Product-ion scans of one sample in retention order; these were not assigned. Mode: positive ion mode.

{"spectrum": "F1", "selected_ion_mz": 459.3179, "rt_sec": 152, "mz": [136.0513,137.0549,153.0798,168.0809,169.0843,185.1091,186.1121,321.2073,322.2105,323.2228,324.2260], "intensity": [52,5,13,100,11,57,7,21,4,28,6]}

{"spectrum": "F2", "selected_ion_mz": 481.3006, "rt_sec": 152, "mz": [161.0743,178.1029,238.1292,343.1905,344.1937,345.2064,346.2092,416.2747,448.3006,479.2846,481.3000], "intensity": [1,3,2,11,2,11,3,1,1,3,100]}

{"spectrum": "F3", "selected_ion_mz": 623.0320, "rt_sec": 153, "mz": [289.9311,329.9486,331.9449,351.9515,353.9475,373.9571,393.9638,413.9700,415.9673,455.9820,457.9801,475.9898,477.9854,478.9832,540.0037,541.0063,558.0156,623.0314], "intensity": [6,4,9,7,4,4,17,11,12,17,5,17,35,4,84,8,28,100]}

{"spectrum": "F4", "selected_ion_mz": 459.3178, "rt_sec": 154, "mz": [136.0513,137.0546,153.0800,168.0811,169.0844,185.1093,186.1122,321.2072,322.2106,323.2230,324.2268], "intensity": [53,5,13,100,11,57,7,23,5,25,5]}

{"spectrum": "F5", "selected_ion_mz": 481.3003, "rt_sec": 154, "mz": [161.0749,178.1026,179.1063,238.1285,341.1766,343.1906,344.1944,345.2063,346.2088,416.2742,448.3016,479.2849,481.3004], "intensity": [1,4,1,2,1,12,3,11,2,1,1,4,100]}

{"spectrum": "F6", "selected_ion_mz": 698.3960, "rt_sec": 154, "mz": [99.0149,164.0858,165.0891,224.1486,262.1304,290.1272,291.1304,417.2328,418.2362], "intensity": [19,100,11,4,12,98,18,21,6]}

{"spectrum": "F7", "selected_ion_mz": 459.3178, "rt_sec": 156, "mz": [136.0514,137.0550,153.0798,168.0810,169.0843,185.1093,186.1124,321.2073,322.2109,323.2229,324.2264], "intensity": [54,5,13,100,11,62,7,22,5,34,8]}

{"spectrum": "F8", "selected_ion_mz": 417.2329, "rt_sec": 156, "mz": [99.0149,121.0383,164.0857,165.0890,290.1270], "intensity": [21,3,100,12,10]}

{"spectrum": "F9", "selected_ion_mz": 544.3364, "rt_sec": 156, "mz": [99.0147,128.0817,156.0797,164.0857,165.0890,224.1484,262.1306,290.1270,291.1303,417.2328], "intensity": [24,4,6,100,12,14,8,50,10,5]}

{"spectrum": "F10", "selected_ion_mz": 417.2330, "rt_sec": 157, "mz": [99.0148,121.0387,164.0856,165.0888,290.1268], "intensity": [21,3,100,11,10]}

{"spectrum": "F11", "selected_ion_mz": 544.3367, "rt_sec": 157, "mz": [99.0150,128.0813,156.0796,164.0856,165.0891,224.1484,262.1307,290.1269,291.1302,417.2334], "intensity": [22,5,6,100,12,16,8,51,10,5]}

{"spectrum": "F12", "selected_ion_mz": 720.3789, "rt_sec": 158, "mz": [312.1106,313.1159,368.6670,369.1682,431.2401,432.2434,556.2556,622.3408,720.3779], "intensity": [4,1,1,1,5,1,1,1,100]}

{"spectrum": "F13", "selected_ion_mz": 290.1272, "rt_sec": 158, "mz": [99.0150,100.0186,149.0609,164.0857,165.0890], "intensity": [61,3,8,100,10]}

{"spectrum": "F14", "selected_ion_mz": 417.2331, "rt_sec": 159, "mz": [99.0148,164.0857,165.0890,290.1268], "intensity": [21,100,11,10]}

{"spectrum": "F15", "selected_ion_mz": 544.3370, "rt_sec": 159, "mz": [99.0147,128.0816,156.0799,164.0857,165.0891,224.1489,262.1307,290.1271,291.1300,417.2325], "intensity": [24,5,5,100,12,13,8,50,10,4]}

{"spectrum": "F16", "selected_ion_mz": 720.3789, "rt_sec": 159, "mz": [312.1111,313.1143,368.6670,431.2406,432.2439,556.2552,622.3406,720.3787], "intensity": [5,1,1,5,2,1,1,100]}

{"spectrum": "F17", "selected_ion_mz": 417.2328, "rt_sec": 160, "mz": [99.0149,121.0384,164.0858,165.0890,290.1271], "intensity": [22,3,100,12,10]}

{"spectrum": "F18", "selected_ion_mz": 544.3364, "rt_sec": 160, "mz": [99.0149,128.0823,156.0800,164.0857,165.0895,224.1484,262.1306,290.1271,291.1307,417.2307], "intensity": [24,4,6,100,12,16,7,51,9,5]}

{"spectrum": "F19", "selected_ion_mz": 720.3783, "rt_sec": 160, "mz": [312.1108,313.1135,368.6668,431.2401,432.2445,622.3382,720.3786], "intensity": [5,1,1,5,1,1,100]}

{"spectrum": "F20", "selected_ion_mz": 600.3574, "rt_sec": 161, "mz": [100.0830,128.0819,129.0856,156.0797,157.0828,164.0859,182.1701,224.1476,255.1942,283.1895,284.1918,319.1910,446.2964,447.2978], "intensity": [4,98,8,100,10,19,4,3,4,23,4,3,18,3]}

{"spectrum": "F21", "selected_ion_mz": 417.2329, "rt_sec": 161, "mz": [99.0149,121.0386,164.0857,165.0892,290.1267], "intensity": [22,3,100,11,10]}

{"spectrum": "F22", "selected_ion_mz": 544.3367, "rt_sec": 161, "mz": [99.0150,128.0815,156.0798,164.0859,165.0893,224.1488,262.1309,290.1272,291.1302,417.2318], "intensity": [22,5,6,100,11,13,6,46,9,4]}

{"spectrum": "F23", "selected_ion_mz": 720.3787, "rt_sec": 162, "mz": [291.1558,312.1106,313.1147,431.2405,432.2424,556.2562,622.3456,720.3783], "intensity": [1,5,1,5,1,1,1,100]}

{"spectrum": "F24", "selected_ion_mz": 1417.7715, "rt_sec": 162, "mz": [720.3780,721.3810,722.3820,723.3818], "intensity": [100,42,13,3]}

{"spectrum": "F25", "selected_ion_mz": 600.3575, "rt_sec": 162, "mz": [128.0817,129.0856,156.0799,157.0831,164.0861,182.1713,283.1889,284.1944,319.1914,446.2965], "intensity": [100,8,100,8,18,4,19,5,4,18]}

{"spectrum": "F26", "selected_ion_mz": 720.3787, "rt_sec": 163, "mz": [291.1566,312.1107,313.1144,400.1977,431.2406,432.2425,556.2567,622.3401,720.3781], "intensity": [1,6,1,1,6,2,1,1,100]}

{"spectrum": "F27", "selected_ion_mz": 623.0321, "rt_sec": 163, "mz": [289.9315,331.9448,351.9516,393.9644,413.9719,415.9661,455.9834,475.9900,477.9859,540.0046,541.0059,558.0158,623.0322], "intensity": [5,9,7,17,8,11,16,17,29,84,10,27,100]}

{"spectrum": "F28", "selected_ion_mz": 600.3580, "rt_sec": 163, "mz": [100.0839,128.0821,129.0853,156.0795,157.0834,164.0867,224.1482,283.1878,291.1930,319.1927,446.2972,447.3022], "intensity": [5,97,9,100,9,20,3,20,3,6,15,5]}

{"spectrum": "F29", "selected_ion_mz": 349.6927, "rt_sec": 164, "mz": [99.0147,100.0185,100.0834,128.0817,129.0850,156.0796,157.0827,164.0858,165.0893,283.1891,290.1269], "intensity": [57,3,5,100,8,51,5,49,6,5,3]}

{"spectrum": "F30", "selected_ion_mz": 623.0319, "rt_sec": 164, "mz": [269.9228,287.9356,289.9310,290.9163,291.9270,329.9487,331.9441,333.9387,351.9521,353.9482,393.9640,395.9601,413.9704,415.9661,455.9831,457.9800,475.9898,477.9852,540.0037,541.0062,558.0153,623.0308], "intensity": [4,4,6,4,4,4,11,4,8,4,20,4,13,13,18,5,19,38,87,10,32,100]}

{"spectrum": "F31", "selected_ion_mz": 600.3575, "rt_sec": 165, "mz": [128.0818,156.0799,157.0851,164.0864,255.1912,283.0821,283.1891,446.2986,447.3031], "intensity": [53,100,10,17,5,5,32,19,5]}

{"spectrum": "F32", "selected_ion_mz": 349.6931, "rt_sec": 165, "mz": [99.0150,100.0180,100.0827,128.0817,129.0845,156.0797,157.0828,164.0854,165.0894,283.1903], "intensity": [55,4,6,100,6,41,5,50,4,6]}

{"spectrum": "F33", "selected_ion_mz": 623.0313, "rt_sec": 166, "mz": [269.9237,289.9318,290.9159,329.9496,331.9444,351.9518,353.9475,373.9556,393.9643,395.9594,413.9715,415.9679,455.9824,457.9799,475.9904,477.9856,540.0045,541.0070,558.0162,623.0320], "intensity": [4,6,4,4,11,7,4,4,19,4,13,12,16,5,20,33,87,10,29,100]}

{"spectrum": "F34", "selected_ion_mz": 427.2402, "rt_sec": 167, "mz": [109.0725,120.0157,121.0078,123.0928,137.0699,145.0802,147.0956,171.0935,173.1102,233.1031,307.1888,309.1765,367.2162,368.2211,369.2253,392.1879,393.1907,394.1891,395.1907,424.2185,425.2185], "intensity": [3,4,3,4,3,5,3,3,3,3,11,3,100,21,7,14,9,10,7,23,20]}

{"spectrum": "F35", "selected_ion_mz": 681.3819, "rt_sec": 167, "mz": [164.0866,248.1136,249.1207,276.1080,279.1482,290.1233,403.2134,425.2069,426.2167,521.3044,530.3229,667.3216,681.3843], "intensity": [11,25,4,17,8,4,16,15,7,4,9,6,100]}

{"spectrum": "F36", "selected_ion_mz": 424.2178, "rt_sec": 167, "mz": [105.0418,114.0648,114.1000,119.0612,120.0167,138.0290,142.0630,146.9606,189.1434,221.0388,307.1934,321.1381,356.2138,357.2137,367.2165,392.1898,393.1930,394.1901,421.2245,424.2155], "intensity": [3,5,5,4,7,8,3,3,4,3,5,4,7,3,35,67,13,20,4,100]}

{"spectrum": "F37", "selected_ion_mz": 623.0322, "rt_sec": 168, "mz": [269.9251,289.9317,290.9157,291.9281,329.9489,331.9448,333.9412,351.9519,353.9475,373.9581,393.9646,395.9608,413.9715,415.9676,455.9831,457.9801,475.9905,477.9865,540.0045,541.0070,558.0164,623.0322], "intensity": [4,6,4,4,4,10,4,8,4,4,20,4,14,12,19,6,21,33,86,11,28,100]}

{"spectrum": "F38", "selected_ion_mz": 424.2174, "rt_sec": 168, "mz": [98.0309,105.0415,114.0685,114.1000,120.0150,121.0752,138.0267,142.0618,221.0391,240.1418,295.1378,307.1883,308.1665,356.2095,367.2168,368.2191,392.1887,393.1945,394.1881,421.2272,422.2316,424.2183], "intensity": [3,3,3,6,11,3,6,5,5,3,4,5,4,5,28,3,69,12,17,9,3,100]}

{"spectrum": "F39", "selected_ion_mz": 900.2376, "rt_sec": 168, "mz": [196.0227,403.1255,424.0929,595.0876,597.0977,760.2621,804.2409,805.2426,806.2372,807.2371,808.2350,840.2185,841.2133,842.2150,843.2134,864.2648,865.2679,866.2596,867.2722,868.2617,881.2443,900.2419], "intensity": [3,3,7,4,3,3,54,26,37,14,4,20,9,13,5,64,26,31,11,3,3,100]}

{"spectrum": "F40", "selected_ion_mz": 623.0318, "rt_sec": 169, "mz": [269.9238,287.9351,289.9318,290.9164,331.9449,333.9398,351.9519,353.9484,393.9643,395.9608,413.9706,415.9660,455.9832,457.9800,475.9896,477.9856,478.9841,540.0038,541.0079,558.0155,559.0178,623.0318], "intensity": [4,4,6,4,11,4,8,4,19,4,12,11,17,6,20,32,4,85,10,27,4,100]}

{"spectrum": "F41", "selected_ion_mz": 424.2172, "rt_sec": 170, "mz": [105.0433,107.0571,109.0717,114.1013,119.0625,120.0129,121.0767,133.0771,135.0926,143.0648,173.1100,185.1139,221.0370,227.1612,307.1988,321.1356,367.2159,392.1919,393.1851,394.1889,421.2409,424.2181], "intensity": [7,10,6,11,6,6,6,5,8,6,10,5,8,7,6,7,91,51,9,15,6,100]}

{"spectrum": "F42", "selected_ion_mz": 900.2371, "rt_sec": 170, "mz": [214.0386,349.0164,403.1233,424.0891,426.0880,595.0966,734.1758,804.2379,805.2433,806.2346,807.2376,808.2296,840.2241,841.2228,842.2181,843.2104,844.2027,864.2595,865.2636,866.2604,867.2536,900.2385], "intensity": [7,3,3,7,4,7,3,70,28,36,14,5,14,10,10,7,5,63,23,31,8,100]}

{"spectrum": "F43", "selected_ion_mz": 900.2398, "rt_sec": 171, "mz": [190.0002,424.0895,804.2389,805.2476,806.2366,807.2360,840.2098,841.4529,842.2203,864.2599,865.2574,866.2604,867.2668,900.2340], "intensity": [4,4,74,31,30,12,9,5,19,50,32,21,9,100]}

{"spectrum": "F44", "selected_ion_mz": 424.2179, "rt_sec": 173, "mz": [105.0400,109.0711,114.1009,120.0156,159.0961,268.1651,356.2101,367.2184,392.1906,393.1960,394.1859,424.2177], "intensity": [6,9,9,10,8,6,7,17,67,11,14,100]}

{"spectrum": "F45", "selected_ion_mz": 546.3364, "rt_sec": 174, "mz": [190.0681,264.1051,290.1312,458.2779,544.3211,546.3382], "intensity": [3,3,3,6,9,100]}

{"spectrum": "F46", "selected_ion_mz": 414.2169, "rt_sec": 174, "mz": [126.0127,169.0344,170.0375,182.0452,210.0770,222.0782,224.0987,236.0957,302.1839,360.2274,361.2287,396.2065,397.2095,398.2029,399.2081,411.2987,414.2130], "intensity": [6,14,5,13,3,6,3,3,4,23,7,100,14,36,6,4,7]}

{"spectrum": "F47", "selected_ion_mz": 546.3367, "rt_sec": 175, "mz": [164.0874,544.3255,546.3398], "intensity": [11,5,100]}

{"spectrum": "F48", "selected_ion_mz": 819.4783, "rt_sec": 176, "mz": [85.0333,96.9982,99.0150,101.0303,111.0157,115.0490,137.1083,141.0681,143.0465,147.0972,161.0579,165.0712,165.1050,169.0660,175.0757,207.1204,225.1335,226.1383,243.1437,244.1450,467.2968,485.3133], "intensity": [16,9,15,16,33,24,16,7,100,7,7,8,12,7,20,40,35,9,46,12,9,13]}

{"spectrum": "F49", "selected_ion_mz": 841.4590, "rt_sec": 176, "mz": [399.2483,425.2126,426.2175,439.2292,469.3074,681.3704,841.4608], "intensity": [2,4,2,3,2,2,100]}

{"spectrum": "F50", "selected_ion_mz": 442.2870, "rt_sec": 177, "mz": [136.0512,148.0495,168.0818,187.0522,232.1519,247.0697,263.1732,292.1786,293.1835,304.2462,306.1939,307.1949,396.2429,397.2504,410.2607,411.2627,412.2427,427.2690,442.2880], "intensity": [5,7,6,5,11,4,4,30,6,4,75,7,12,5,19,7,8,9,100]}

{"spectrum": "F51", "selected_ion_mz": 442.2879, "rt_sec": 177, "mz": [136.0536,148.0517,168.0820,185.1091,187.0541,232.1497,248.1461,263.1723,292.1770,293.1744,295.1628,304.2592,306.1921,307.1960,312.1492,396.2442,397.2560,410.2633,411.2628,412.2490,427.2621,442.2875], "intensity": [10,7,7,4,8,16,4,6,31,5,4,3,55,17,3,13,5,20,5,10,7,100]}

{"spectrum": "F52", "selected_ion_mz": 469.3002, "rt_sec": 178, "mz": [109.0741,121.0750,129.0486,136.0511,194.0486,331.1898,332.1911,333.2007,345.1989,400.2559,409.2528,439.2260,466.2152,466.3832,467.2498,469.2996], "intensity": [1,3,1,2,1,23,5,2,2,2,1,1,2,1,2,100]}

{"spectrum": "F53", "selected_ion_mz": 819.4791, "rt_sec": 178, "mz": [85.0346,99.0153,109.0722,111.0150,115.0487,135.0606,137.1080,141.0659,143.0474,144.0482,161.0589,165.1077,175.0757,207.1219,225.1335,226.1364,243.1437,244.1466,469.3055,485.3073,486.3060,627.3755], "intensity": [10,17,7,32,9,7,10,14,100,9,7,10,27,20,45,6,42,19,10,15,6,8]}

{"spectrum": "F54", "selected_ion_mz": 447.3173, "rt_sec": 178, "mz": [108.0538,111.0539,136.0511,137.0545,153.0797,168.0811,169.0835,185.1099,186.1128,277.1793,309.2058,310.2086,323.2214,394.1821,412.1999,445.3000], "intensity": [5,3,66,5,20,100,12,49,6,5,45,15,4,4,5,4]}

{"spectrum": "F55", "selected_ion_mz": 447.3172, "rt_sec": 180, "mz": [81.0382,108.0544,119.0608,136.0517,137.0546,153.0783,168.0812,169.0858,185.1093,186.1119,277.1798,304.2492,309.2056,310.2136,323.2213,324.2242,376.2208,390.2585,394.1852,412.1994,444.2911,445.2883], "intensity": [4,5,4,72,6,17,100,8,69,10,5,6,30,12,19,5,6,3,6,5,5,5]}

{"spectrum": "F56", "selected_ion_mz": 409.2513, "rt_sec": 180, "mz": [106.0473,131.0627,133.0718,145.0779,159.0957,179.0495,228.9856,271.0132,311.1487,373.2219,377.2238,378.2278,391.2379,409.2502], "intensity": [2,2,2,2,3,2,3,4,2,2,25,6,15,100]}

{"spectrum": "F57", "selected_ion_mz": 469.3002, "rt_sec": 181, "mz": [109.0704,136.0493,157.0787,165.1063,185.1086,331.1905,332.1971,345.2066,346.2097,347.2088,400.2550,401.2677,409.2570,434.1772,467.2823,469.2997], "intensity": [1,1,1,1,1,6,2,16,5,1,1,1,2,1,2,100]}

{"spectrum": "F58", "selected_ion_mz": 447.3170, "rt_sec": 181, "mz": [136.0514,137.0550,153.0796,168.0813,169.0840,185.1091,186.1129,309.2075,310.2092,323.2235,324.2234,394.1918,412.1991,413.2015,444.2951,445.3007], "intensity": [58,5,18,100,12,52,8,18,6,32,8,7,5,4,3,4]}

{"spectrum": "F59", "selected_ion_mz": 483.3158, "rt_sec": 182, "mz": [140.0824,171.9861,196.0255,214.0369,224.0585,228.1440,242.0689,244.0719,256.0703,270.1608,283.2509,284.2551,326.1136,343.1906,344.1971,347.2217,348.2242,351.0959,372.2375,399.1556,481.2980,483.3158], "intensity": [1,1,3,5,2,1,1,1,1,1,12,1,1,8,1,16,4,1,1,1,3,100]}

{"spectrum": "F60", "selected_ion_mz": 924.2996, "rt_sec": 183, "mz": [140.0832,189.9981,196.0249,200.1099,214.0370,224.0582,225.0611,228.1447,242.0700,243.0722,399.1521,400.1550,466.1195,483.3188,587.2202,623.1953,625.1922,683.2192,828.2996,864.2775,866.2758,924.2969], "intensity": [28,7,25,22,28,100,13,7,53,6,35,8,6,6,10,15,9,6,7,9,8,8]}

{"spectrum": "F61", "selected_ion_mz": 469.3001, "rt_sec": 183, "mz": [133.0777,135.0556,168.0829,173.0755,331.1902,332.1915,337.2421,345.2052,346.2113,400.2328,409.2596,434.1810,466.3939,467.2850,469.3001], "intensity": [1,1,3,1,10,2,1,18,5,2,1,1,1,3,100]}

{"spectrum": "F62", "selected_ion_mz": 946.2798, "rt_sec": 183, "mz": [224.0578,352.1646,421.1343,452.1216,453.1275,454.1195,481.1581,482.1633,483.3151,484.3198,581.1160,583.1099,850.2822,851.2856,852.2836,886.2552,888.2564,910.3044,911.3052,912.3018,913.3046,946.2798], "intensity": [4,8,19,27,6,8,39,9,57,16,9,5,24,8,9,7,6,68,32,34,14,100]}

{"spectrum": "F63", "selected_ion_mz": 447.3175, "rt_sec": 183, "mz": [95.0541,136.0515,137.0551,153.0790,168.0812,169.0832,185.1094,186.1132,309.2069,323.2217,324.2258,358.2131,374.2576,375.2623,376.2223,394.1871,396.1907,410.2370,412.2014,430.1643,432.1642,445.2938], "intensity": [4,42,5,12,100,14,64,6,11,25,12,4,28,6,5,15,5,6,5,6,6,4]}

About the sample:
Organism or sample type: Moorena bouillonii
Mass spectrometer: impact HD
Study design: Crude extracts of field-collected -cultured Moorena bouillonii and related Lyngbya cyanobacteria from many tropical sites were profiled by LC-MS/MS for molecular networking. Samples include QC and analysis blanks; sites include shrimp-associated and non-associated collections.
This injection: shrimp association: shrimp; extract: dichloromethane-methanol (2:1); latitude and longitude as deposited: 15.16 N, 145.70 E; setting: Saipan; material: cyanobacterial biomass
Study: Moorena bouillonii extracts
